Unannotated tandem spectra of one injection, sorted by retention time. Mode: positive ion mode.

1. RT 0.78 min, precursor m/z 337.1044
1. 120.080;308
2. 132.076;111
3. 146.974;124
4. 157.097;122
5. 166.086;195
6. 167.089;178
7. 181.080;122
8. 181.111;126
9. 188.069;280
10. 197.088;122
11. 203.141;203
12. 205.096;505
13. 217.063;115
14. 238.036;111
15. 267.067;120
16. 275.087;115
17. 312.928;142
18. 337.106;999

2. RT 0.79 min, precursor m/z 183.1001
1. 93.074;106
2. 97.970;231
3. 119.050;134
4. 120.052;108
5. 120.084;111
6. 123.058;156
7. 136.075;193
8. 137.081;106
9. 138.037;110
10. 139.052;121
11. 141.957;190
12. 141.976;106
13. 146.038;108
14. 159.972;195
15. 165.085;111
16. 165.102;124
17. 177.987;146
18. 183.100;999

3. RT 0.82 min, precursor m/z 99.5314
1. 91.120;999

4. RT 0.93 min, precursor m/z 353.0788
1. 114.089;751
2. 118.062;411
3. 146.062;425
4. 155.095;453
5. 159.092;425
6. 171.040;397
7. 188.068;829
8. 193.139;404
9. 205.099;999
10. 229.044;425
11. 233.121;482
12. 249.154;390
13. 266.159;453
14. 281.098;383
15. 294.136;411
16. 302.107;404
17. 307.173;383
18. 351.171;510

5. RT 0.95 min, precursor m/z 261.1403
1. 87.102;556
2. 99.046;488
3. 125.094;511
4. 132.102;819
5. 133.097;466
6. 150.071;518
7. 155.102;458
8. 157.087;541
9. 159.024;436
10. 180.094;518
11. 191.063;458
12. 199.062;466
13. 215.029;488
14. 225.116;473
15. 243.091;451
16. 243.136;999
17. 251.031;458
18. 259.205;451

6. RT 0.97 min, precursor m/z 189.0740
1. 97.110;100
2. 118.065;418
3. 130.086;213
4. 132.108;113
5. 133.106;112
6. 143.071;136
7. 143.115;203
8. 143.996;146
9. 144.064;219
10. 144.082;352
11. 144.108;109
12. 146.032;93
13. 146.060;999
14. 149.955;119
15. 160.087;99
16. 167.983;130
17. 170.062;219
18. 189.075;667

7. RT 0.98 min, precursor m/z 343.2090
1. 105.033;183
2. 130.059;93
3. 143.106;110
4. 157.082;84
5. 163.076;999
6. 164.078;153
7. 167.010;81
8. 181.047;90
9. 182.086;135
10. 183.018;107
11. 183.100;934
12. 184.107;223
13. 187.023;119
14. 189.035;97
15. 191.064;81
16. 233.069;89
17. 238.079;93
18. 263.931;82

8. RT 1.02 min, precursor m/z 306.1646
1. 85.068;444
2. 132.099;437
3. 147.077;674
4. 173.063;419
5. 175.072;999
6. 183.105;375
7. 185.082;400
8. 189.041;406
9. 199.066;412
10. 199.100;387
11. 200.063;368
12. 205.100;456
13. 219.138;837
14. 238.070;375
15. 276.170;437
16. 298.070;400
17. 304.182;425
18. 306.165;531

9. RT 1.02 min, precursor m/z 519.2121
1. 109.877;53
2. 146.062;65
3. 148.148;58
4. 160.092;52
5. 164.089;68
6. 188.070;999
7. 189.073;141
8. 203.143;54
9. 205.097;446
10. 206.126;56
11. 217.073;82
12. 219.145;59
13. 262.030;53
14. 267.162;54
15. 293.042;57
16. 315.053;50
17. 359.137;52
18. 475.679;52

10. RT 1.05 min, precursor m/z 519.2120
1. 115.053;78
2. 116.064;81
3. 132.987;83
4. 145.083;78
5. 159.094;118
6. 188.070;789
7. 189.071;114
8. 205.097;999
9. 206.100;151
10. 234.066;85
11. 239.093;79
12. 273.964;84
13. 337.111;139
14. 339.173;118
15. 356.091;78
16. 363.114;105
17. 365.140;113
18. 500.592;80

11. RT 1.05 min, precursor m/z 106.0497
1. 76.768;246
2. 77.040;270
3. 106.048;999

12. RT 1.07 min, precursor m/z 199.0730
1. 93.055;793
2. 96.959;588
3. 109.066;578
4. 127.052;598
5. 135.079;617
6. 139.074;578
7. 144.108;725
8. 154.059;598
9. 158.018;657
10. 158.083;695
11. 170.094;862
12. 171.027;637
13. 175.120;647
14. 176.016;999
15. 179.083;598
16. 180.088;657
17. 187.029;617
18. 187.051;637

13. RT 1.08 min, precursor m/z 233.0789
1. 101.057;78
2. 116.056;97
3. 133.106;81
4. 139.078;80
5. 154.055;90
6. 154.077;97
7. 159.092;80
8. 160.991;78
9. 171.097;93
10. 172.096;149
11. 173.055;85
12. 173.082;130
13. 181.071;80
14. 198.960;84
15. 199.097;82
16. 205.080;97
17. 217.097;92
18. 233.079;999

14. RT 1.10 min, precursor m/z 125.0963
1. 83.051;173
2. 83.087;144
3. 84.082;179
4. 84.960;400
5. 95.052;158
6. 97.065;144
7. 99.083;219
8. 102.970;153
9. 107.059;124
10. 107.085;279
11. 112.028;155
12. 125.096;999

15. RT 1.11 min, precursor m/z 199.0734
1. 74.952;902
2. 93.068;888
3. 101.023;999
4. 106.989;791
5. 107.084;833
6. 113.021;749
7. 121.067;804
8. 123.048;791
9. 139.077;777
10. 155.105;860
11. 157.050;874
12. 165.086;846
13. 166.060;791
14. 169.123;860
15. 178.079;902
16. 189.096;819
17. 192.077;888
18. 196.029;763

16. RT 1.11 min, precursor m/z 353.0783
1. 118.950;460
2. 143.105;460
3. 145.095;439
4. 166.086;418
5. 180.088;439
6. 183.100;999
7. 188.069;914
8. 189.075;708
9. 193.103;418
10. 195.065;673
11. 195.117;432
12. 229.116;595
13. 267.066;482
14. 293.122;489
15. 303.189;489
16. 307.067;425
17. 312.879;425
18. 351.212;475

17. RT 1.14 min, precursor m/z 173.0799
1. 98.047;553
2. 109.041;562
3. 109.104;562
4. 113.057;518
5. 115.077;518
6. 118.045;589
7. 127.034;508
8. 133.058;598
9. 134.062;535
10. 137.059;705
11. 150.012;678
12. 152.043;606
13. 153.049;544
14. 155.069;999
15. 155.109;722
16. 157.015;553
17. 163.087;606
18. 173.081;562

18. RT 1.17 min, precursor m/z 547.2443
1. 188.072;999
2. 189.112;197
3. 190.075;208
4. 205.097;258
5. 206.102;179
6. 207.117;179
7. 233.073;240
8. 261.062;170
9. 337.105;778
10. 337.174;176
11. 338.097;210
12. 339.115;195
13. 357.168;163
14. 365.131;168
15. 389.155;163
16. 396.114;184
17. 403.149;176
18. 417.108;165

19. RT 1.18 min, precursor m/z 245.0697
1. 115.088;772
2. 123.020;495
3. 132.101;537
4. 136.972;479
5. 167.080;848
6. 171.089;512
7. 179.043;579
8. 179.081;999
9. 190.084;487
10. 199.064;764
11. 203.021;479
12. 205.095;479
13. 211.054;562
14. 217.074;865
15. 221.059;504
16. 227.086;571
17. 227.149;730
18. 241.037;479

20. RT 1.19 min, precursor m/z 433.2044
1. 107.090;199
2. 120.068;191
3. 161.019;150
4. 171.032;175
5. 188.072;999
6. 189.126;172
7. 199.091;175
8. 201.136;150
9. 205.098;742
10. 217.071;166
11. 223.095;161
12. 225.110;153
13. 227.077;158
14. 235.980;169
15. 263.102;153
16. 273.060;172
17. 364.180;156
18. 431.247;186

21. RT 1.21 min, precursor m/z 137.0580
1. 95.072;999
2. 99.000;606
3. 100.014;584
4. 105.000;426
5. 107.071;662
6. 109.041;729
7. 109.065;830
8. 109.099;460
9. 115.045;617
10. 118.043;639
11. 119.045;887
12. 120.047;651
13. 120.078;415
14. 121.058;404
15. 127.046;662
16. 128.985;471
17. 135.052;550
18. 137.061;763

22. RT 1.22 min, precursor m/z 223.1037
1. 107.088;256
2. 120.081;669
3. 121.087;256
4. 130.057;243
5. 139.982;274
6. 149.023;265
7. 161.102;317
8. 163.079;426
9. 166.086;999
10. 167.081;252
11. 169.077;243
12. 177.107;395
13. 183.110;243
14. 184.074;278
15. 194.101;287
16. 202.085;256
17. 207.057;256
18. 223.104;825

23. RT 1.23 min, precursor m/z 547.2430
1. 159.095;182
2. 188.070;999
3. 189.075;287
4. 205.099;480
5. 206.099;146
6. 226.999;227
7. 231.178;136
8. 233.077;153
9. 245.035;136
10. 304.114;148
11. 307.110;170
12. 313.217;167
13. 337.105;800
14. 338.110;232
15. 361.173;220
16. 365.133;167
17. 401.120;143
18. 500.983;143

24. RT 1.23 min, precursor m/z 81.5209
1. 79.019;999

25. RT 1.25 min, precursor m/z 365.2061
1. 143.104;44
2. 146.061;85
3. 159.096;63
4. 170.056;67
5. 188.013;45
6. 188.071;999
7. 189.074;88
8. 205.097;707
9. 206.100;141
10. 228.103;42
11. 263.082;44

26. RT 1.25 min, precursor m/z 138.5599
1. 85.042;386
2. 88.025;358
3. 93.034;413
4. 95.047;303
5. 97.990;351
6. 100.030;462
7. 101.040;76
8. 105.933;96
9. 109.064;468
10. 116.002;344
11. 116.910;406
12. 116.965;282
13. 117.034;296
14. 121.037;999
15. 121.970;241
16. 122.042;703
17. 122.064;310
18. 126.041;351

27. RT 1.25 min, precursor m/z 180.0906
1. 99.046;306
2. 99.978;281
3. 105.034;286
4. 119.045;286
5. 123.042;271
6. 124.048;437
7. 129.163;246
8. 130.000;301
9. 146.062;321
10. 155.045;251
11. 159.083;613
12. 162.067;361
13. 163.072;276
14. 168.092;578
15. 170.076;296
16. 171.011;256
17. 171.088;758
18. 180.088;999

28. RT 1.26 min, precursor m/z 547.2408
1. 147.066;150
2. 181.020;145
3. 184.074;153
4. 188.069;999
5. 205.098;822
6. 206.099;269
7. 233.081;158
8. 237.077;153
9. 273.112;165
10. 331.099;138
11. 337.101;759
12. 338.107;257
13. 338.138;145
14. 341.120;225
15. 355.100;138
16. 378.163;141
17. 388.109;179
18. 407.062;141

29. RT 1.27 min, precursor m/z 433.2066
1. 130.087;154
2. 132.083;210
3. 146.059;257
4. 160.082;166
5. 186.111;130
6. 188.070;999
7. 189.075;281
8. 205.100;960
9. 206.103;266
10. 223.114;173
11. 227.176;142
12. 229.110;171
13. 233.071;147
14. 277.089;132
15. 283.065;151
16. 289.053;169
17. 323.068;151
18. 415.988;173

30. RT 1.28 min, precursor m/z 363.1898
1. 118.073;41
2. 125.097;43
3. 132.084;54
4. 133.095;66
5. 143.106;43
6. 144.078;60
7. 146.059;72
8. 163.078;48
9. 188.071;999
10. 189.073;158
11. 193.086;54
12. 205.098;632
13. 206.101;53
14. 251.151;41
15. 262.113;45
16. 289.118;41
17. 314.002;41
18. 346.140;42

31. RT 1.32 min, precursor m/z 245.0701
1. 114.089;422
2. 116.074;379
3. 130.059;372
4. 132.107;410
5. 139.966;410
6. 143.117;372
7. 165.081;366
8. 171.085;453
9. 179.078;403
10. 183.099;379
11. 186.008;366
12. 192.068;360
13. 194.068;366
14. 199.065;714
15. 217.077;652
16. 221.076;403
17. 229.113;664
18. 245.068;999

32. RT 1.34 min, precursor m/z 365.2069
1. 125.102;40
2. 146.058;74
3. 183.105;45
4. 188.071;999
5. 189.074;232
6. 205.097;716
7. 206.101;164
8. 307.112;43

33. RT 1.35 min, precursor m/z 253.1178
1. 107.069;207
2. 116.075;218
3. 139.053;267
4. 143.114;225
5. 148.109;214
6. 151.152;255
7. 167.072;195
8. 175.088;222
9. 180.082;225
10. 195.083;248
11. 207.111;349
12. 209.066;214
13. 213.107;203
14. 233.075;308
15. 235.037;244
16. 235.108;315
17. 237.027;229
18. 253.118;999

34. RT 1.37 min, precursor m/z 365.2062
1. 82.879;47
2. 144.081;46
3. 147.063;58
4. 170.060;59
5. 183.098;91
6. 188.071;999
7. 189.075;200
8. 205.098;843
9. 206.100;151
10. 245.070;45
11. 251.095;52
12. 263.095;41

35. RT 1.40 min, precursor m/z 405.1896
1. 126.099;107
2. 132.081;122
3. 167.116;109
4. 170.071;133
5. 188.071;999
6. 189.068;128
7. 199.064;118
8. 205.057;157
9. 205.099;730
10. 207.069;153
11. 217.074;351
12. 227.058;225
13. 233.075;147
14. 245.066;639
15. 263.082;184
16. 291.078;118
17. 301.105;107
18. 359.177;174

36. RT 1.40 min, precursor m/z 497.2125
1. 188.068;136
2. 204.881;85
3. 205.099;147
4. 225.115;122
5. 231.052;85
6. 243.007;82
7. 244.062;82
8. 292.056;77
9. 300.095;92
10. 307.800;89
11. 322.039;78
12. 323.075;114
13. 337.104;999
14. 338.108;140
15. 341.337;84
16. 353.095;80
17. 365.132;78
18. 436.228;77

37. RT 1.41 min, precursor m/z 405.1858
1. 146.058;200
2. 188.069;999
3. 189.075;254
4. 199.062;384
5. 205.097;669
6. 206.097;278
7. 217.076;281
8. 220.041;164
9. 227.059;240
10. 233.048;164
11. 244.068;159
12. 245.068;694
13. 263.079;503
14. 273.079;153
15. 281.061;150
16. 341.184;215
17. 357.160;155
18. 359.175;368

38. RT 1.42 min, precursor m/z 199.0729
1. 92.949;588
2. 95.085;754
3. 118.043;529
4. 118.080;754
5. 122.029;627
6. 126.956;999
7. 127.010;558
8. 141.050;548
9. 141.096;568
10. 153.130;685
11. 170.055;617
12. 170.079;627
13. 171.086;617
14. 179.083;656
15. 180.089;529
16. 181.090;637
17. 183.083;578
18. 188.852;754

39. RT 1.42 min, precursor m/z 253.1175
1. 93.068;200
2. 107.082;194
3. 114.059;197
4. 115.077;185
5. 121.043;188
6. 139.057;182
7. 153.049;188
8. 173.084;185
9. 178.058;166
10. 180.093;179
11. 182.919;237
12. 188.088;234
13. 200.072;170
14. 202.076;179
15. 217.110;210
16. 235.107;296
17. 237.010;200
18. 253.120;999

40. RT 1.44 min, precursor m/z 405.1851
1. 83.082;202
2. 143.105;232
3. 149.058;172
4. 188.071;865
5. 199.065;294
6. 204.076;232
7. 205.099;999
8. 206.102;366
9. 217.078;321
10. 245.069;892
11. 246.073;354
12. 247.885;217
13. 251.012;175
14. 263.081;818
15. 287.119;259
16. 310.072;193
17. 359.174;518
18. 403.242;178

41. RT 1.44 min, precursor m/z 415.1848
1. 105.036;169
2. 146.059;248
3. 188.071;969
4. 199.078;166
5. 200.105;169
6. 202.983;180
7. 205.097;999
8. 211.065;177
9. 221.086;172
10. 229.119;166
11. 236.239;191
12. 253.019;172
13. 254.013;199
14. 254.097;213
15. 257.093;259
16. 257.139;191
17. 325.094;352
18. 368.083;213

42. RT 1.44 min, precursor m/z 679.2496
1. 147.114;300
2. 203.109;270
3. 221.045;225
4. 239.059;225
5. 277.099;274
6. 312.004;239
7. 325.998;248
8. 337.104;628
9. 338.109;504
10. 348.044;225
11. 365.134;999
12. 366.133;367
13. 367.136;243
14. 454.542;243
15. 463.166;283
16. 471.128;217
17. 506.114;243
18. 521.150;225

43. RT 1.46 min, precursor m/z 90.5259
1. 88.022;999
2. 88.522;596

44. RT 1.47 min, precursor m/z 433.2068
1. 158.839;151
2. 185.076;123
3. 188.070;999
4. 197.138;157
5. 205.097;832
6. 206.103;424
7. 217.071;125
8. 223.097;135
9. 225.107;141
10. 229.155;147
11. 233.080;377
12. 245.075;214
13. 271.072;155
14. 274.089;117
15. 293.084;129
16. 313.224;123
17. 387.083;137
18. 393.073;145

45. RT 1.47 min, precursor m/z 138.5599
1. 93.057;595
2. 95.109;50
3. 97.069;525
4. 97.994;575
5. 98.953;545
6. 111.045;616
7. 113.036;616
8. 115.045;686
9. 117.036;888
10. 119.039;495
11. 120.047;626
12. 121.035;999
13. 121.970;434
14. 125.037;676
15. 126.046;464
16. 126.965;353
17. 127.028;585
18. 137.055;545

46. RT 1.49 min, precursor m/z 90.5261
1. 79.019;533
2. 79.522;688
3. 88.026;999
4. 88.103;89
5. 88.529;155

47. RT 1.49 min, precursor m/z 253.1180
1. 87.041;330
2. 121.042;340
3. 128.049;330
4. 134.985;448
5. 139.052;362
6. 141.090;302
7. 159.052;335
8. 172.110;351
9. 174.072;464
10. 178.034;302
11. 187.070;335
12. 196.045;297
13. 201.105;308
14. 221.077;389
15. 227.056;302
16. 235.107;400
17. 237.080;313
18. 253.118;999

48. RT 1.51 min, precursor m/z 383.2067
1. 143.107;313
2. 160.991;167
3. 180.098;176
4. 183.100;999
5. 183.137;185
6. 184.080;179
7. 199.089;197
8. 202.079;231
9. 206.081;222
10. 216.068;179
11. 217.122;176
12. 223.094;707
13. 225.107;525
14. 240.213;170
15. 247.165;185
16. 248.088;203
17. 342.021;203
18. 381.196;210

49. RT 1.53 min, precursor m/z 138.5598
1. 84.963;234
2. 88.021;225
3. 95.060;208
4. 105.047;212
5. 108.032;242
6. 111.043;238
7. 111.073;260
8. 115.966;177
9. 117.038;294
10. 120.156;195
11. 121.039;999
12. 122.045;216
13. 123.086;208
14. 124.029;234
15. 124.045;190
16. 125.095;203
17. 126.046;558
18. 137.053;251

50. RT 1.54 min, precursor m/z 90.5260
1. 79.018;460
2. 79.519;999
3. 88.022;690
4. 88.412;214

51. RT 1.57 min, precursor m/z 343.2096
1. 105.033;102
2. 163.074;220
3. 164.075;70
4. 181.086;57
5. 183.100;999
6. 184.101;147

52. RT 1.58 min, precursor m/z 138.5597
1. 77.038;274
2. 95.047;359
3. 97.957;366
4. 97.990;307
5. 101.096;549
6. 109.070;229
7. 111.043;287
8. 115.971;333
9. 116.967;392
10. 117.036;189
11. 118.863;229
12. 118.982;183
13. 121.039;999
14. 124.992;477
15. 126.046;444
16. 127.050;281
17. 128.860;196
18. 134.012;300

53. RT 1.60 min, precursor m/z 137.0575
1. 84.089;483
2. 90.944;295
3. 97.026;342
4. 110.067;490
5. 112.969;355
6. 113.068;422
7. 114.966;375
8. 118.965;349
9. 119.058;275
10. 119.087;295
11. 119.971;335
12. 120.078;302
13. 126.046;261
14. 132.950;463
15. 137.059;999

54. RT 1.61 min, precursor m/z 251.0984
1. 97.101;500
2. 113.057;500
3. 116.968;490
4. 117.095;509
5. 143.105;862
6. 162.078;588
7. 170.995;490
8. 172.102;588
9. 180.097;500
10. 192.987;500
11. 193.053;568
12. 199.067;519
13. 205.080;568
14. 209.066;578
15. 209.961;539
16. 219.834;549
17. 229.131;735
18. 251.100;999

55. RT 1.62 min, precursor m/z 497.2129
1. 88.109;90
2. 149.062;132
3. 186.092;97
4. 218.925;84
5. 229.119;77
6. 253.080;100
7. 290.974;81
8. 293.128;80
9. 299.149;92
10. 309.058;80
11. 316.088;90
12. 321.042;82
13. 324.016;90
14. 337.106;999
15. 338.109;463
16. 339.108;119
17. 421.150;77
18. 478.072;92

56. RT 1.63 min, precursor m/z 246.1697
1. 96.042;212
2. 101.063;219
3. 109.037;226
4. 114.094;219
5. 118.047;240
6. 145.098;195
7. 161.059;195
8. 166.061;195
9. 170.085;195
10. 181.052;301
11. 187.092;315
12. 187.116;198
13. 195.033;195
14. 199.066;523
15. 217.073;198
16. 221.033;215
17. 230.155;263
18. 246.171;999

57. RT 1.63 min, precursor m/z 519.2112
1. 125.095;165
2. 149.057;207
3. 188.070;819
4. 199.063;301
5. 205.098;999
6. 206.094;245
7. 207.060;177
8. 214.069;234
9. 217.075;163
10. 251.072;180
11. 259.083;160
12. 293.043;180
13. 343.106;177
14. 381.065;216
15. 399.094;225
16. 442.985;177
17. 447.079;177
18. 485.210;183

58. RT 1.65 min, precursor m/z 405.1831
1. 143.105;192
2. 164.083;195
3. 181.054;198
4. 184.018;169
5. 188.069;410
6. 189.071;175
7. 194.079;175
8. 199.066;313
9. 205.097;376
10. 223.095;169
11. 228.085;166
12. 234.084;172
13. 245.070;999
14. 245.102;187
15. 253.054;198
16. 263.083;519
17. 279.055;279
18. 351.163;184

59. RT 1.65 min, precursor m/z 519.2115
1. 170.062;222
2. 187.064;238
3. 188.068;999
4. 195.008;215
5. 205.098;765
6. 206.095;287
7. 243.084;245
8. 245.044;238
9. 260.083;305
10. 275.255;215
11. 309.086;264
12. 309.114;215
13. 316.063;253
14. 325.926;222
15. 337.111;309
16. 350.042;279
17. 499.001;226
18. 507.490;407

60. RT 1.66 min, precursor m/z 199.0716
1. 109.070;623
2. 110.968;559
3. 113.996;495
4. 115.004;513
5. 126.050;513
6. 140.045;880
7. 143.106;568
8. 145.028;632
9. 145.062;486
10. 157.948;522
11. 165.094;495
12. 170.079;669
13. 171.032;504
14. 171.089;614
15. 179.081;504
16. 180.090;999
17. 191.083;641
18. 195.044;486

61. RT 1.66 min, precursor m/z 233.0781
1. 86.096;91
2. 127.111;71
3. 143.067;77
4. 143.119;77
5. 143.993;71
6. 153.096;84
7. 167.082;74
8. 172.099;126
9. 176.055;96
10. 182.906;72
11. 191.086;72
12. 192.019;77
13. 198.133;104
14. 209.067;141
15. 210.081;82
16. 213.089;72
17. 223.104;92
18. 233.079;999

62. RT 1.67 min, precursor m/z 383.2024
1. 157.077;250
2. 181.081;437
3. 183.098;882
4. 205.100;408
5. 205.137;250
6. 217.087;304
7. 219.069;237
8. 221.098;241
9. 223.092;999
10. 224.109;246
11. 225.110;670
12. 234.102;258
13. 238.033;237
14. 249.160;233
15. 256.928;296
16. 280.062;237
17. 293.083;241
18. 295.006;241

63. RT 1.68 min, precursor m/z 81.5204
1. 79.016;999
2. 80.018;894

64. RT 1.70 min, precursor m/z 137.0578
1. 93.066;364
2. 105.847;364
3. 109.078;428
4. 116.030;350
5. 117.042;542
6. 119.048;243
7. 120.082;321
8. 124.078;300
9. 124.992;364
10. 137.056;999

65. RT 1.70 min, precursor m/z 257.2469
1. 133.081;730
2. 141.090;860
3. 143.110;599
4. 149.062;530
5. 170.075;573
6. 171.085;547
7. 179.084;565
8. 180.080;660
9. 180.095;895
10. 195.131;660
11. 196.134;999
12. 213.037;660
13. 217.090;756
14. 231.064;599
15. 239.150;686
16. 248.084;573
17. 249.116;582
18. 257.251;895

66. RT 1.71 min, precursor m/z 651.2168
1. 150.063;71
2. 291.077;100
3. 312.029;81
4. 337.106;999
5. 338.109;230
6. 339.115;91
7. 454.109;72
8. 475.965;82
9. 482.131;72
10. 489.018;72
11. 490.070;72
12. 490.166;69
13. 514.129;93
14. 518.557;115
15. 520.124;82
16. 554.154;82
17. 580.539;84
18. 630.025;74

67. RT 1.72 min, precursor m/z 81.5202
1. 79.016;999

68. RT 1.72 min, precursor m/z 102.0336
1. 79.016;274
2. 81.033;49
3. 84.960;146
4. 85.025;74
5. 88.023;999
6. 88.044;255
7. 91.027;141
8. 92.108;129
9. 97.028;223

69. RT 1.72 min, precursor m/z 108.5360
1. 78.499;526
2. 86.504;999
3. 87.002;460
4. 98.512;947
5. 98.532;841
6. 100.032;776

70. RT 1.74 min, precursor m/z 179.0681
1. 101.094;430
2. 118.041;416
3. 124.968;416
4. 126.046;467
5. 131.057;510
6. 135.033;430
7. 146.043;474
8. 150.023;576
9. 158.081;430
10. 159.049;467
11. 159.070;518
12. 160.058;554
13. 160.104;452
14. 162.078;438
15. 167.069;438
16. 170.915;591
17. 171.083;438
18. 179.068;999

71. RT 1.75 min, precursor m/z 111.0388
1. 77.996;393
2. 79.021;598
3. 87.006;581
4. 87.906;540
5. 88.024;999
6. 91.023;467
7. 97.026;982
8. 98.029;385
9. 99.015;491
10. 102.034;753
11. 109.031;82
12. 109.047;434

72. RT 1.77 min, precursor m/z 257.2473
1. 105.035;620
2. 137.137;673
3. 143.131;789
4. 169.980;778
5. 170.058;652
6. 180.089;620
7. 181.052;673
8. 188.080;663
9. 196.141;663
10. 197.135;694
11. 201.018;967
12. 212.028;673
13. 217.969;820
14. 221.108;736
15. 229.067;684
16. 239.059;694
17. 239.151;999
18. 247.121;715

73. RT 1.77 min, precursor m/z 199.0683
1. 99.041;404
2. 107.051;412
3. 111.083;563
4. 130.087;531
5. 131.973;484
6. 138.130;444
7. 141.088;404
8. 143.109;389
9. 153.091;531
10. 158.078;508
11. 165.053;412
12. 171.081;555
13. 176.021;555
14. 178.071;460
15. 179.042;999
16. 179.090;602
17. 181.087;602
18. 187.059;428

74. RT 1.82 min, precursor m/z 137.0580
1. 103.055;940
2. 108.962;514
3. 109.072;691
4. 118.982;602
5. 120.043;485
6. 123.081;911
7. 129.061;264
8. 135.049;999
9. 137.061;749

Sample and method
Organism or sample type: Homo sapiens
Mass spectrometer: maXis (Bruker Daltonics maXis series)
Preparation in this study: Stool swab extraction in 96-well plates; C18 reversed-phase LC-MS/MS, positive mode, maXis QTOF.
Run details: material: human stool
Data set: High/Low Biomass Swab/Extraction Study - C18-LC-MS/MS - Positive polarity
